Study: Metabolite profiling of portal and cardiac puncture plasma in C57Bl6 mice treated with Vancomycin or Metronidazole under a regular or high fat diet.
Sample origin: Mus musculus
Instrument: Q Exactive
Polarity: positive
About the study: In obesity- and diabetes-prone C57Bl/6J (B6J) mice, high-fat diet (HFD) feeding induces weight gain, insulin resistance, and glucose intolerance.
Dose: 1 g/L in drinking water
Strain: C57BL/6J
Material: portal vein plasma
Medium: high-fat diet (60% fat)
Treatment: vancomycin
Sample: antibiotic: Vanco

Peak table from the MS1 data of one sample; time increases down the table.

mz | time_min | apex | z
115.050 | 3.71 | 5.1e5 | -
726.141 | 3.71 | 2.4e5 | 1
309.149 | 3.71 | 1.9e5 | -
414.118 | 3.71 | 3.0e5 | -
208.097 | 3.71 | 2.4e5 | -
250.986 | 3.71 | 3.4e5 | -
310.145 | 3.72 | 3.5e5 | 1
176.037 | 3.72 | 1.8e5 | -
129.065 | 3.72 | 1.4e6 | 1
193.087 | 3.72 | 7.5e5 | -
209.117 | 3.72 | 2.6e5 | -
529.357 | 3.72 | 2.3e5 | 1
342.116 | 3.72 | 2.1e5 | -
192.090 | 3.72 | 1.9e5 | -
210.113 | 3.73 | 9.5e5 | 1
130.049 | 3.73 | 9.2e5 | 1
74.096 | 3.74 | 7.9e5 | -
124.052 | 3.74 | 3.6e5 | -
263.104 | 3.74 | 2.4e5 | -
147.076 | 3.77 | 1.4e6 | 1
314.085 | 3.77 | 1.3e6 | 1
313.089 | 3.77 | 6.8e5 | -
199.107 | 3.77 | 3.4e5 | -
275.104 | 3.77 | 1.9e5 | 1
158.080 | 3.77 | 1.9e5 | -
130.049 | 3.77 | 1.0e6 | -
185.127 | 3.77 | 5.7e5 | -
123.050 | 3.78 | 2.8e5 | -
123.051 | 3.78 | 2.3e5 | -
135.101 | 3.79 | 2.7e5 | -
74.096 | 3.79 | 8.5e5 | -
153.040 | 3.80 | 2.6e6 | -
248.111 | 3.80 | 4.2e5 | -
132.065 | 3.81 | 2.5e5 | -
209.137 | 3.83 | 1.6e6 | 1
173.077 | 3.83 | 2.2e5 | -
123.051 | 3.83 | 1.8e5 | -
162.075 | 3.83 | 2.7e5 | -
133.085 | 3.87 | 3.7e5 | -
89.059 | 3.88 | 3.0e5 | -
175.086 | 3.89 | 9.1e5 | 1
230.101 | 3.89 | 4.6e5 | -
168.122 | 3.91 | 9.3e5 | 1
245.094 | 3.91 | 2.6e5 | -
162.054 | 3.91 | 2.5e5 | 1
86.060 | 3.93 | 3.4e5 | -
212.091 | 3.95 | 1.9e5 | -
252.158 | 3.97 | 2.0e5 | -
481.278 | 3.98 | 2.8e5 | -
448.334 | 3.99 | 2.8e5 | 1
738.527 | 3.99 | 1.8e5 | -
756.556 | 4.00 | 2.1e5 | -
498.285 | 4.01 | 1.0e6 | 1
480.275 | 4.01 | 1.0e6 | -
477.355 | 4.01 | 2.0e5 | -
146.059 | 4.03 | 8.2e5 | -
755.553 | 4.03 | 4.4e5 | -
139.049 | 4.03 | 1.2e6 | -
121.039 | 4.03 | 5.1e5 | 1
267.178 | 4.05 | 9.7e5 | -
284.205 | 4.06 | 4.0e5 | -
183.075 | 4.08 | 2.3e5 | -
107.052 | 4.08 | 3.7e5 | -
138.091 | 4.09 | 2.0e5 | -
194.047 | 4.09 | 8.8e5 | -
116.053 | 4.10 | 1.4e6 | -
147.050 | 4.10 | 2.1e5 | -
194.117 | 4.10 | 2.0e5 | -
342.246 | 4.11 | 4.4e5 | 1
115.045 | 4.11 | 2.5e5 | -
147.076 | 4.12 | 3.8e5 | -
667.135 | 4.12 | 2.7e5 | -
327.137 | 4.12 | 2.4e5 | -
325.219 | 4.12 | 2.1e5 | -
682.121 | 4.12 | 2.0e5 | -
679.121 | 4.12 | 6.6e5 | 1
178.052 | 4.12 | 2.1e5 | -
188.073 | 4.13 | 9.7e5 | -
697.205 | 4.13 | 3.5e5 | -
128.106 | 4.14 | 3.3e5 | -
117.054 | 4.14 | 2.1e5 | -
116.053 | 4.14 | 2.2e6 | 1
664.156 | 4.15 | 4.0e5 | -
671.174 | 4.15 | 2.5e5 | 1
483.791 | 4.15 | 2.1e5 | -
616.171 | 4.15 | 7.9e5 | 1
134.057 | 4.15 | 6.2e5 | -
717.158 | 4.15 | 4.6e5 | 1
116.047 | 4.15 | 3.5e5 | -
480.790 | 4.16 | 2.3e6 | 1
178.118 | 4.16 | 8.0e5 | -
214.179 | 4.16 | 4.9e5 | 1
265.112 | 4.16 | 3.0e5 | -
104.045 | 4.16 | 2.7e5 | -
232.189 | 4.16 | 2.6e5 | -
72.044 | 4.16 | 2.4e5 | -
155.042 | 4.16 | 8.4e5 | 1
669.175 | 4.16 | 6.8e5 | 1
496.764 | 4.16 | 2.1e5 | -
700.131 | 4.16 | 1.9e5 | -
